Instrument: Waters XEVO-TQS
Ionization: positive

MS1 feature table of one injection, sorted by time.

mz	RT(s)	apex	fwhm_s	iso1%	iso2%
798.895	367	5.6e6	28	-	-
520.394	373	6.2e6	22	-	-
358.185	377	6.0e6	22	-	-
534.925	377	5.5e6	25	-	-
496.390	380	6.1e6	13	-	-
578.964	380	6.0e6	32	-	-
539.918	383	6.1e6	63	-	-
362.730	386	6.3e6	25	-	-
516.490	386	6.2e6	19	-	-
496.454	389	5.9e6	70	-	-
516.234	389	5.6e6	22	-	-
489.605	389	5.5e6	32	-	-
584.725	392	6.1e6	25	-	-
326.049	396	6.3e6	89	-	-
579.028	399	6.2e6	47	-	-
623.323	399	6.2e6	51	-	-
519.946	399	5.4e6	19	-	-
358.121	402	6.0e6	25	-	-
667.360	411	5.8e6	19	-	-
562.578	411	5.8e6	22	-	-
628.571	414	5.4e6	19	-	-
520.267	418	6.1e6	38	-	-
652.318	418	5.9e6	28	-	-
535.053	418	5.6e6	22	-	-
665.632	421	6.0e6	22	-	-
667.232	421	5.5e6	16	-	-
535.309	424	6.2e6	43	-	-
539.918	424	5.8e6	16	-	-
666.912	427	6.3e6	25	-	-
667.040	437	6.3e6	78	-	-
563.986	443	6.0e6	58	-	-
117.601	452	6.4e6	34	-	-
534.861	452	6.1e6	52	-	-
358.313	452	5.7e6	28	-	-
798.831	452	5.6e6	59	-	-
607.896	455	5.7e6	24	-	-
651.934	455	5.5e6	13	-	-
579.284	458	6.2e6	28	-	-
628.443	458	6.2e6	99	-	-
562.065	461	6.2e6	22	-	-
667.104	467	5.7e6	52	-	-
607.832	467	5.6e6	19	-	-
534.925	470	6.3e6	55	-	-
623.387	470	6.1e6	52	-	-
666.912	470	6.0e6	31	-	-
540.622	470	5.8e6	19	-	-
562.129	474	6.1e6	15	-	-
358.249	474	6.0e6	99	-	-
652.062	477	6.0e6	40	-	-
496.454	504	6.4e6	40	-	-
562.001	504	6.2e6	28	-	-
606.616	507	6.3e6	40	-	-
667.296	510	6.3e6	74	-	-
563.922	510	6.1e6	53	-	-
496.390	510	6.0e6	35	-	-
608.472	513	6.4e6	34	-	-
535.117	516	6.2e6	47	-	-
606.168	516	6.0e6	43	-	-
519.946	516	5.5e6	37	-	-
583.957	516	5.4e6	19	-	-
755.114	519	6.2e6	56	-	-
402.611	519	6.0e6	38	-	-
535.245	519	5.6e6	28	-	-
652.062	523	6.4e6	44	-	-
607.832	523	6.0e6	35	-	-
518.538	523	6.0e6	56	-	-
520.075	523	6.0e6	32	-	-
755.051	523	5.8e6	47	-	-
539.982	523	5.6e6	68	-	-
652.254	526	6.4e6	32	-	-
474.306	529	6.3e6	41	-	-
562.642	529	6.1e6	37	-	-
240.458	532	5.8e6	35	-	-
358.057	532	5.8e6	28	-	-
628.571	535	6.4e6	32	-	-
490.693	535	6.2e6	38	-	-
696.228	535	5.2e6	19	-	-
445.629	535	5.2e6	25	-	-
540.686	538	6.2e6	35	-	-
564.434	545	6.2e6	19	-	-
